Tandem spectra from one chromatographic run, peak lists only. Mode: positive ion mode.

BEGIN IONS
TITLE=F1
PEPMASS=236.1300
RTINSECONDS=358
221.1183 100
207.1044 98
221.1291 32
195.0789 31
95.0924 28
193.1697 26
150.9628 24
220.1152 24
222.1241 24
208.1070 22
204.0745 19
105.0598 18
220.1276 18
194.1037 17
222.1375 16
79.0551 16
91.0559 16
155.0764 16
END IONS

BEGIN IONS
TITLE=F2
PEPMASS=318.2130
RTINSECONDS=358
272.2362 100
303.2197 45
145.1009 38
119.0900 30
235.1635 25
203.0988 21
255.2057 21
158.0893 20
303.1989 19
207.0923 19
300.3074 18
308.9268 17
282.2759 17
235.1526 16
282.2167 16
277.1353 15
234.1503 15
219.0416 14
END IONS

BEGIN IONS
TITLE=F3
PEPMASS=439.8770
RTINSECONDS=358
405.3043 100
136.0438 77
227.1591 77
294.2137 73
157.1087 72
86.0964 67
323.2402 67
377.2092 67
182.0171 65
225.0928 65
130.0912 63
246.2115 63
342.2525 62
351.1226 62
357.0223 55
426.2383 55
114.0965 50
219.0838 50
END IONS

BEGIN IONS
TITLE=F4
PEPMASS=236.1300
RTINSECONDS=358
207.1093 100
236.1339 58
121.0696 43
221.1283 35
145.0707 32
221.1203 30
111.0874 30
136.0413 23
116.0397 21
135.1197 20
135.0789 19
195.1062 18
150.9166 17
171.1214 15
176.0834 15
79.0631 12
105.9647 12
204.0100 11
END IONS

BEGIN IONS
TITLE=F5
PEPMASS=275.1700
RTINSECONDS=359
105.0702 100
119.0862 66
133.1006 61
91.0531 54
147.1170 29
91.0591 25
131.0869 23
117.0741 23
133.1075 22
93.0696 16
129.0702 15
145.1016 13
147.1230 11
121.1036 10
143.0932 10
81.0684 9
95.0885 8
173.1398 8
END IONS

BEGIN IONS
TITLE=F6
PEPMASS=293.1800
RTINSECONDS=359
105.0710 100
91.0541 94
119.0858 90
133.1017 69
145.1037 63
131.0853 61
95.0838 58
147.1191 56
81.0695 49
79.0525 45
159.1182 43
107.0878 43
151.1109 37
163.1110 33
109.0701 32
93.0713 32
107.0473 29
247.2147 28
END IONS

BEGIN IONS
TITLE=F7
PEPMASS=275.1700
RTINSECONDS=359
105.0699 100
91.0547 64
133.1015 60
119.0859 54
147.1185 33
131.0850 29
117.0705 22
93.0708 19
79.0556 15
107.0852 13
81.0707 12
145.1011 12
159.1184 10
95.0876 9
163.1105 8
121.0995 7
135.0856 7
129.0701 7
END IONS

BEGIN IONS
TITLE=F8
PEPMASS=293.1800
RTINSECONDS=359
105.0701 100
119.0859 90
91.0548 76
145.1031 74
107.0875 72
93.0707 70
131.0851 68
79.0542 65
81.0710 59
147.1183 53
133.1014 53
121.1023 52
149.0967 51
95.0872 40
109.0673 36
163.1140 34
109.1027 34
117.0709 33
END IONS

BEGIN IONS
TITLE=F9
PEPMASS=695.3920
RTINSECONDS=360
367.1794 100
368.1828 14
END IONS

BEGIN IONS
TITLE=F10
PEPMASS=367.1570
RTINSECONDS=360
167.1172 100
173.1001 85
251.0947 84
221.1150 82
93.0421 64
169.1415 61
286.1392 61
332.1694 55
126.1368 53
237.0883 51
167.1306 46
331.1555 45
249.1032 43
195.0774 41
262.0890 41
59.0504 40
349.2098 38
127.0534 36
END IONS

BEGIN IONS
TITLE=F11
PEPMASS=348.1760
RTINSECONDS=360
251.0962 100
331.1610 53
237.0826 21
223.1008 18
332.1638 14
81.0689 8
261.0765 7
91.0606 7
119.0828 6
252.0937 6
252.1055 6
195.0664 6
211.0385 5
209.0890 5
79.0524 5
331.1976 5
195.0849 5
279.0851 5
END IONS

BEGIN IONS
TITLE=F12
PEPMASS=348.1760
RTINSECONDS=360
251.0961 100
331.1587 58
237.0812 27
223.1025 19
81.0684 12
332.1679 12
262.0828 10
195.0672 10
252.0999 7
261.0798 7
81.0735 7
109.1044 6
119.0867 6
207.0676 5
225.0788 5
267.0670 5
149.1405 5
331.1882 5
END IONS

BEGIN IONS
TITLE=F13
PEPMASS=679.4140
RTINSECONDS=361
351.2041 100
352.2038 16
333.1864 3
235.1158 3
529.3179 1
661.4069 1
207.1303 1
END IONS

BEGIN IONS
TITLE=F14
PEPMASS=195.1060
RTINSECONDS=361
79.0561 100
91.0542 64
81.0684 44
77.0411 27
107.0878 27
105.0678 22
93.0717 22
95.0866 21
117.0737 20
129.0686 19
181.0915 18
137.0271 17
152.0701 17
180.0997 16
135.1233 15
67.0575 14
180.0748 14
131.0929 14
END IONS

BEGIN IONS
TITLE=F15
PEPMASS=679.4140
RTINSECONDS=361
351.2053 100
352.2037 16
333.1893 8
353.2026 6
633.2603 5
235.1251 3
516.2767 2
547.1964 2
207.1237 2
616.9161 2
235.1115 2
625.2521 2
315.2018 2
563.3546 2
457.6758 1
530.0560 1
204.1177 1
441.1965 1
END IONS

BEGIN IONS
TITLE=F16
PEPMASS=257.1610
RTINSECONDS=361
240.1796 100
228.1718 59
174.1387 57
117.0729 55
213.1510 47
159.1267 45
130.0865 41
216.1428 40
159.1193 40
174.0987 40
145.0921 38
155.0582 38
173.1160 37
202.1575 34
214.1633 34
143.0596 33
198.1344 32
115.0523 31
END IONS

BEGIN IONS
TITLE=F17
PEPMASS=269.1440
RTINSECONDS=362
107.0864 100
123.1150 90
101.0633 85
83.0563 46
83.0496 45
91.0565 45
95.0879 45
101.0554 39
252.1736 37
191.1402 29
173.1405 28
191.1550 27
173.1319 27
81.0723 25
149.1316 23
123.1267 23
105.0707 22
147.1155 20
END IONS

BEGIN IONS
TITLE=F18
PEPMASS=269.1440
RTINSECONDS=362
101.0594 100
252.1780 64
107.0845 64
101.0660 63
123.1158 61
133.1007 59
191.1437 49
123.1231 43
83.0497 41
81.0734 30
121.1014 28
95.0854 28
173.1334 27
81.0680 25
107.0921 20
131.0837 20
105.0706 19
109.0726 19
END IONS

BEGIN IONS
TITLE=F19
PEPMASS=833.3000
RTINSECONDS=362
833.3016 100
723.6940 13
775.0632 8
665.8534 7
762.3391 5
505.1916 5
699.6676 4
457.1474 4
198.1460 4
747.0322 4
493.0774 4
540.7804 4
712.1890 4
783.9564 4
801.8025 4
804.3751 4
724.0489 4
714.0279 3
END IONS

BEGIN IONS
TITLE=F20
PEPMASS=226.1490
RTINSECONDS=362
95.0886 100
93.0714 49
211.1325 46
107.0855 45
79.0518 32
96.0838 31
83.0859 30
79.0571 30
91.0551 29
93.0664 29
210.1267 28
81.0746 27
55.0529 21
107.0923 21
198.1317 20
131.0850 20
105.0676 19
170.0966 16
END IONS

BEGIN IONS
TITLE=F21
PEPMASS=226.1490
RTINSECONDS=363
93.0719 100
81.0721 68
211.1369 66
95.0855 66
79.0545 43
210.1339 36
121.1044 35
91.0522 34
105.0699 33
131.0860 32
107.0850 31
94.0803 29
83.0856 25
111.0855 24
180.1745 18
97.1059 16
121.0995 15
69.0353 15
END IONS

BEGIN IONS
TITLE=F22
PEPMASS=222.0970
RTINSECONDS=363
207.1049 100
206.0972 15
208.1126 11
220.1104 11
166.0795 6
165.0717 6
192.0817 5
191.0740 5
END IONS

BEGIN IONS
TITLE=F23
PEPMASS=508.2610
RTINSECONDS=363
412.7272 100
421.1100 62
238.0426 51
END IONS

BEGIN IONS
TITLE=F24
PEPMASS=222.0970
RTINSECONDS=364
207.1047 100
208.1064 12
206.1027 9
206.0910 6
220.1163 5
165.0732 5
166.0801 4
208.1178 4
191.0746 4
END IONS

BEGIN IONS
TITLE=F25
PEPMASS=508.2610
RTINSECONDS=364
252.1185 100
420.1543 97
END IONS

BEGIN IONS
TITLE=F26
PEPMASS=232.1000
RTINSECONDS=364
175.1328 100
151.0083 72
189.1569 70
134.0987 66
121.0897 56
176.0437 48
191.0690 48
217.1853 47
162.0452 46
159.0829 45
217.0869 43
191.0495 40
141.0723 35
156.0957 30
173.0901 30
191.1731 29
216.1651 27
146.0859 26
END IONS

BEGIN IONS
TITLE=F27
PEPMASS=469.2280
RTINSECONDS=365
380.7447 100
451.2094 83
387.2572 72
237.1507 68
250.9097 68
262.1963 68
390.3275 68
404.9916 68
443.2590 68
169.1311 66
194.1311 62
223.1009 60
347.8644 58
449.7547 58
360.2341 57
335.0729 53
172.1070 51
320.1678 51
END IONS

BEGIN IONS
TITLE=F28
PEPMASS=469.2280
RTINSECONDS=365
207.1126 100
292.8599 85
311.1973 83
192.0691 79
169.0975 62
209.0573 59
184.1439 57
438.0561 57
215.0045 55
268.7289 55
366.1355 55
131.0810 53
393.0064 53
204.0484 47
211.1502 43
264.1859 43
269.1363 42
307.1757 42
END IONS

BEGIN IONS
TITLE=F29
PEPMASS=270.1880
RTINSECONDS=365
270.1894 100
252.1763 76
240.1721 26
181.0967 26
211.1188 23
228.1793 19
210.1202 17
227.1323 16
184.1114 15
216.1863 14
128.1431 14
137.0953 12
188.1449 11
240.1440 11
81.0733 10
119.0884 10
143.0891 10
184.8702 10
END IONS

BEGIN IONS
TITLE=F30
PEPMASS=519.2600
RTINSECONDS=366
457.1299 100
320.0821 85
129.0582 78
456.3498 66
481.2635 63
278.1223 49
345.2122 44
396.0254 44
331.1076 42
377.1851 42
475.2913 42
415.7098 39
460.3388 35
462.8976 34
295.2557 33
97.0889 31
318.1789 31
419.2273 31
END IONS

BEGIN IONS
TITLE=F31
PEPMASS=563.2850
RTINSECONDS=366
530.2926 100
407.2773 79
434.0037 74
420.2424 72
328.2017 61
373.0607 58
446.2259 57
532.0132 57
296.2013 54
200.1303 53
389.1400 53
247.1058 48
370.9789 42
436.2005 42
521.8456 41
188.0957 39
191.0800 39
339.1647 38
END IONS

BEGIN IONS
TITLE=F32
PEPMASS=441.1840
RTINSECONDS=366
360.2162 100
204.1089 65
324.1621 57
216.1084 53
234.1158 37
400.0559 37
342.1984 35
311.2492 32
384.1391 29
423.2047 27
227.1264 23
197.0733 22
180.0248 22
424.2076 22
396.1949 22
114.0951 21
121.1006 21
197.1251 21
END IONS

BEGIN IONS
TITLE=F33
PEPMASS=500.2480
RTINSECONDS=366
304.3763 100
229.0623 73
207.1269 70
465.2456 64
316.7043 63
125.0622 61
229.0936 58
333.1985 56
471.2718 53
156.1340 51
439.1877 51
268.2173 49
307.1668 49
241.0647 47
285.1839 47
139.0799 44
210.1566 42
462.2148 42
END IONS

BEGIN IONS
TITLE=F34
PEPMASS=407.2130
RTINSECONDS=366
389.2325 100
389.2467 51
351.1102 41
224.1034 31
407.2133 29
247.9744 25
221.1146 20
126.0969 18
283.1597 17
293.1116 17
160.9944 17
221.1342 17
229.0652 17
344.1180 17
371.3150 17
146.0815 16
219.0992 16
349.1984 16
END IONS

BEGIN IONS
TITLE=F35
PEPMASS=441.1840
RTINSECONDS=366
360.2153 100
342.2161 83
213.0684 61
197.0882 44
313.8648 42
380.1443 40
216.1023 40
136.0207 39
197.0757 35
300.0979 35
331.1834 33
311.1981 29
272.0831 26
352.1658 26
244.1363 26
165.1312 24
188.1079 23
306.9768 23
END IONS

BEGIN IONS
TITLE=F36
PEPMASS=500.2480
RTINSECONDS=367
330.1967 100
364.7059 60
435.2743 43
337.2446 38
254.2885 37
323.0609 37
412.1966 37
437.1240 37
459.1844 34
351.2832 33
381.0931 33
413.0106 33
441.3033 33
389.8124 32
341.2571 31
250.1431 29
271.1209 29
385.1611 29
END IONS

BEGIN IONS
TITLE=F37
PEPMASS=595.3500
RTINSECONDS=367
473.0254 100
576.6274 94
319.2079 84
333.6578 72
131.0546 66
318.9713 62
587.7197 61
492.1265 58
584.7655 56
298.0883 55
452.8727 55
473.2342 55
429.4143 53
444.2045 52
589.7772 52
443.1793 50
480.7055 48
125.0866 47
END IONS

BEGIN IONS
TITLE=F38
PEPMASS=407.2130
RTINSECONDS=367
389.2341 100
390.2353 78
390.2581 70
163.0774 57
311.1438 55
297.1561 49
384.3900 48
114.0939 42
275.1698 41
367.1988 39
320.9993 36
389.2127 36
389.1913 35
268.2257 30
337.1176 30
333.1271 27
363.2331 26
295.2042 25
END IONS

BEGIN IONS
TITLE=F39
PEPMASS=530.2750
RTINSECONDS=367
386.2847 100
286.0601 96
471.1070 83
176.0509 72
227.1166 70
490.1095 67
467.3099 63
193.0775 61
486.2838 61
378.1526 56
438.7932 56
514.2641 54
369.1647 52
437.2757 52
513.2747 52
161.0933 50
227.1369 50
262.0982 50
END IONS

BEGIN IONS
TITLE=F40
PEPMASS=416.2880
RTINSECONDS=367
167.0718 100
205.0995 77
334.8483 54
201.1592 53
279.1855 52
392.2834 47
334.2350 44
147.1138 39
194.0649 39
357.1446 39
274.1612 29
276.0734 29
207.1079 28
253.1449 28
255.2129 28
269.0908 28
326.2892 28
155.0350 27
END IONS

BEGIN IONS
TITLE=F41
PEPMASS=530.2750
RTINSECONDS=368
479.4962 100
501.2708 79
448.1965 75
91.0557 74
421.2217 70
168.1390 62
408.1540 62
178.1279 57
201.0131 56
512.3252 56
325.1235 51
462.2653 49
END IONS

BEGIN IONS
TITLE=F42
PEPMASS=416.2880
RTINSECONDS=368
335.2452 100
398.3030 97
334.2069 86
201.1649 85
334.2375 77
416.2868 73
334.8419 71
167.0779 65
327.2067 62
303.1262 60
265.2042 57
347.3125 57
376.1963 57
168.9559 54
287.1312 54
250.9085 51
322.2586 49
334.7886 49
END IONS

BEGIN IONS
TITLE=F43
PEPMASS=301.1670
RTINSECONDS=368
284.2378 100
283.2358 25
247.1293 18
163.1567 17
262.1757 16
242.1588 15
255.1945 15
261.1604 15
112.1155 14
115.0581 13
218.0969 13
91.0578 13
218.1195 11
237.1768 11
242.1015 11
217.8526 10
83.0936 10
230.1683 10
END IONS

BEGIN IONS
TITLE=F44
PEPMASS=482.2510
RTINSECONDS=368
424.2870 100
482.2532 74
201.1571 61
313.1063 58
350.2364 57
429.2113 43
237.1276 41
144.0784 40
450.2444 39
354.1522 38
185.0487 37
267.2264 37
269.1440 34
349.0235 33
137.1020 32
265.1487 32
281.6959 31
331.9701 30
END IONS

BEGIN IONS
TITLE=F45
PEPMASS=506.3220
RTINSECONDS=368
161.0673 100
167.1258 50
222.0679 35
358.2107 30
333.1704 25
214.1379 25
375.7168 25
169.0798 23
320.1278 23
333.2048 22
388.2948 22
313.1853 21
357.1886 21
362.9680 19
376.1739 19
229.1478 18
335.1233 18
386.1193 18
END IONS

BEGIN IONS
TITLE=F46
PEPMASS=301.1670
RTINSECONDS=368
284.2411 100
284.1649 30
240.1485 27
283.2294 25
201.1557 24
244.1254 17
283.1860 15
240.1784 13
123.0738 12
204.1776 12
217.1013 12
133.8800 11
230.1865 11
273.2405 11
274.1631 11
95.9709 11
244.2077 11
181.1797 11
END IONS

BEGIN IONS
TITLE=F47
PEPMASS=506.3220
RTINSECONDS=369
448.2082 100
350.0166 64
224.1663 52
461.2302 49
177.1284 48
484.2582 47
251.1258 45
425.0443 45
467.1454 45
380.1906 42
409.3158 40
316.1969 39
296.0130 38
420.9894 38
359.1667 37
222.0720 34
223.0527 33
275.1146 33
END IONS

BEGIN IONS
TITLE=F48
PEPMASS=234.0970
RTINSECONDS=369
156.0836 100
129.0724 43
128.0619 28
129.0660 24
127.0559 21
130.0733 9
133.0996 8
109.0735 7
117.0563 7
157.0932 6
115.0525 6
218.0933 5
141.0590 5
END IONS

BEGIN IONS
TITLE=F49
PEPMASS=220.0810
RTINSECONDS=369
142.0669 100
115.0513 30
115.0563 28
140.0489 21
115.0623 18
143.0681 17
218.1051 12
113.9678 11
88.9657 7
116.0672 6
93.0654 6
119.0843 6
144.0992 6
179.0933 6
113.0391 6
162.1128 6
194.1067 6
95.0841 5
END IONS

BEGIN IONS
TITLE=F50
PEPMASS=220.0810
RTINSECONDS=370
115.0568 100
142.0695 96
142.0613 58
116.0476 37
121.0906 34
125.0759 34
143.0704 31
176.1497 24
92.0536 23
118.0784 20
140.0535 20
205.0872 19
92.0606 18
191.0781 17
95.0887 16
175.0652 14
117.0527 13
135.1121 13
END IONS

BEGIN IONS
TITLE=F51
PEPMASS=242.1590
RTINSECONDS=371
213.1535 100
199.1361 49
212.1450 39
227.1744 29
185.1208 25
171.1060 20
224.1458 18
198.1287 16
194.1088 13
214.1504 10
212.1352 10
184.1177 9
194.0993 9
214.1592 8
105.0779 8
172.1176 8
227.1630 7
94.0702 7
END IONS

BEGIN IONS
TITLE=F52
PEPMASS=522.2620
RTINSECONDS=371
86.1002 100
477.1529 84
269.1222 78
104.1098 73
462.2340 73
298.1216 69
322.1652 69
258.1642 65
391.7116 63
411.6958 59
441.9500 59
459.1002 57
299.0922 53
402.2336 51
363.9476 49
502.1953 49
197.1726 47
459.1448 47
END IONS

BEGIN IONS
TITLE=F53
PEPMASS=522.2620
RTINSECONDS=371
459.5194 100
497.3325 77
476.1640 42
136.0872 41
195.1048 39
366.1462 36
186.0557 32
229.0539 31
504.1580 31
254.2124 28
290.3453 27
253.0536 26
297.1612 26
319.1230 26
272.0810 25
345.2119 24
381.1503 24
386.1096 23
END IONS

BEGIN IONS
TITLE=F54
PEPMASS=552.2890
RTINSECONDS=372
268.2261 100
137.0834 88
343.1331 80
489.1027 68
331.0617 67
514.7521 61
160.1228 59
115.9628 55
517.2817 50
466.1085 47
277.1388 42
524.2708 42
149.0228 41
296.1331 39
491.1723 38
206.0405 36
213.0768 36
251.1755 36
END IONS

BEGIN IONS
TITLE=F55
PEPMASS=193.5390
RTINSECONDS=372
178.0822 100
135.0470 97
71.9430 67
177.0690 57
180.0828 56
120.0714 50
191.0943 49
165.0672 47
152.0613 40
91.0543 39
107.0475 39
107.0917 33
137.0621 33
81.0384 31
115.0573 29
167.0832 29
133.0829 28
68.9896 27
END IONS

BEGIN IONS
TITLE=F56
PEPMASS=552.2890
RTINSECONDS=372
464.8869 100
450.3776 51
367.9588 47
448.1606 47
475.0578 46
506.0714 45
535.2696 40
96.0868 39
318.8576 39
346.2024 36
END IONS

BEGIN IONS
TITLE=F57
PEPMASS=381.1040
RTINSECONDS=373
231.1488 100
163.0763 95
169.1453 91
364.1852 88
363.2045 67
144.9371 65
261.1515 65
341.1557 65
341.1685 63
264.1672 61
135.0464 54
251.1528 51
230.1587 49
256.8543 49
105.0310 46
251.0913 46
341.1441 46
267.0832 44
END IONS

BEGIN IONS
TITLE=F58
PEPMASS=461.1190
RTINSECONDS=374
265.1082 100
247.0548 64
247.0701 45
237.0705 40
287.0951 32
237.0792 29
149.0161 18
82.0668 17
157.0513 17
255.0893 17
207.0609 16
194.0141 15
438.7161 14
404.2594 14
149.0337 13
289.1165 12
361.2826 11
426.2296 11
END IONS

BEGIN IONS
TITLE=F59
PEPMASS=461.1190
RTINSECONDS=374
247.0599 100
207.0706 36
265.1001 29
237.0715 18
265.1099 18
399.1964 18
418.2793 13
287.0996 12
383.2266 11
287.1584 11
112.1152 11
321.1776 10
111.0467 10
197.0950 9
164.1336 8
271.1780 8
157.0605 8
247.0851 8
END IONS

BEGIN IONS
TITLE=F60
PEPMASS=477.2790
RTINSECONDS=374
228.1098 100
170.1232 97
209.0815 70
165.1099 56
441.2547 46
434.3014 44
189.1353 43
406.1687 43
294.1660 41
308.6995 40
331.1846 38
156.0778 37
316.0445 37
114.0922 35
325.1189 35
128.9631 33
362.1687 33
162.0889 32
END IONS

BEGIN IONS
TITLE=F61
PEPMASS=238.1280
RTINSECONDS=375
180.0810 100
223.1363 64
222.1258 15
181.0884 13
222.1363 11
194.0978 10
195.1069 7
224.1363 6
END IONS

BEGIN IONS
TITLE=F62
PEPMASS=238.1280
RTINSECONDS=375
180.0815 100
223.1366 62
222.1306 18
181.0889 15
182.0965 7
194.0969 7
208.1147 6
195.1021 5
196.1094 5
224.1369 4
END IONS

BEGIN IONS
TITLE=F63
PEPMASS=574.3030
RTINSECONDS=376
510.1525 100
557.4221 84
67.0520 75
207.0321 73
299.1202 71
100.0557 69
447.2201 67
454.3495 67
97.0719 65
229.1880 59
265.1548 59
550.0360 57
386.1853 55
356.1908 53
117.0474 51
259.0430 49
129.0666 47
250.1525 47
END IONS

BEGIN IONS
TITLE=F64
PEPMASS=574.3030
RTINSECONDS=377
557.2249 100
99.0834 49
296.2013 49
292.1950 45
549.2871 42
378.1942 41
546.3734 38
107.0915 35
336.2249 33
565.7789 33
196.1716 27
364.2235 27
429.2362 26
431.7408 26
556.4055 26
567.2209 25
206.1263 23
170.9958 22
END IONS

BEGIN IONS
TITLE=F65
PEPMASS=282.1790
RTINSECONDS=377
119.0884 100
147.0819 47
264.1815 33
134.1001 30
227.1728 30
226.1667 26
264.1982 25
137.0944 23
129.0799 22
265.1804 21
182.1024 20
164.1015 18
146.0635 18
165.1368 17
100.1153 16
148.0515 16
154.0904 15
126.9723 15
END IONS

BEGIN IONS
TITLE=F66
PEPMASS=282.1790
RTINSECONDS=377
282.1820 100
119.0872 78
106.0700 44
264.1779 41
165.0907 36
119.0962 32
236.2062 27
91.0525 26
141.0141 26
224.1503 25
149.1022 25
267.1602 25
165.0763 23
147.0906 23
249.1269 21
195.0323 19
264.1886 18
201.1319 18
END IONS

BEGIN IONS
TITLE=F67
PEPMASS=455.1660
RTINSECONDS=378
447.2202 100
209.0888 53
341.2073 41
383.2251 41
243.0601 40
236.1325 35
437.2016 33
223.1490 32
214.0565 31
401.1864 31
59.0510 29
118.0974 26
208.0828 26
101.0560 25
172.0655 25
377.1330 23
159.0810 22
243.0914 22
END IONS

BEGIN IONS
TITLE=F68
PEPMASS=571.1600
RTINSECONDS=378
523.9398 100
449.1066 92
117.0591 90
365.1227 83
530.7989 83
424.9352 73
229.0599 62
540.3766 62
260.1948 56
540.7536 56
321.0935 50
331.2453 50
355.2307 50
412.1985 48
149.0191 46
294.1393 46
295.1234 46
344.0370 46
END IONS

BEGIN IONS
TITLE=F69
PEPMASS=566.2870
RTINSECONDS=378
535.2326 100
261.1098 71
503.0805 67
517.0848 65
492.2353 60
257.1665 48
366.1793 40
317.1796 39
541.7753 39
402.2197 37
390.3449 36
549.1999 35
523.2236 32
439.0381 31
524.1652 31
450.2625 30
474.8334 30
477.7725 30
END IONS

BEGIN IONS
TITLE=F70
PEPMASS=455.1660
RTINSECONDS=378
139.0512 100
426.2777 77
261.1455 70
422.1684 69
298.1661 66
303.0893 61
379.1884 53
291.1202 50
395.0826 50
253.1217 44
437.3055 44
155.0871 42
229.1048 42
324.9103 42
280.1450 41
185.0536 39
307.6713 39
392.1557 39
END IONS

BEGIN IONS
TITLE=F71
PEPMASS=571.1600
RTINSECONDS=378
275.1854 100
311.1248 100
140.0713 92
499.2110 83
459.2229 81
195.0891 73
329.9236 73
504.2724 67
167.0957 63
229.0390 63
317.1423 60
311.1471 58
388.2662 52
342.1328 50
471.1108 50
553.2283 50
332.0344 48
533.6159 46
END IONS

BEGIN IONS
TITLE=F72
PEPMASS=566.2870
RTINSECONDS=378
566.2823 100
525.2234 55
343.0399 32
494.7779 29
427.6598 27
144.0796 19
335.8707 18
437.2664 18
518.9227 18
557.7336 18
154.1241 17
442.1487 17
407.0259 17
505.2401 17
208.0652 16
563.0380 16
493.2388 15
558.2794 15
END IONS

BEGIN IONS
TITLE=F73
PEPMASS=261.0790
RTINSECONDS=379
219.1098 100
121.1087 68
246.1351 49
211.0674 47
233.1117 45
159.0268 40
189.1476 38
146.0956 36
120.0886 29
247.1419 29
247.1508 28
174.0626 27
105.0361 26
134.0748 26
204.0951 26
163.0368 25
121.0973 24
217.0937 24
END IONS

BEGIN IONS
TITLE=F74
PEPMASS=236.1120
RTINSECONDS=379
221.1205 100
220.1090 11
121.1038 10
108.9632 10
222.1228 10
206.0923 9
93.0681 9
105.0717 9
121.0950 7
130.0570 7
124.9960 7
163.1220 6
138.0902 6
182.1021 6
208.1196 6
121.0645 6
148.0768 5
145.1016 5
END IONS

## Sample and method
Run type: blank
Dataset: CoverCrop RootExudates LCMS/MS DDA
Repository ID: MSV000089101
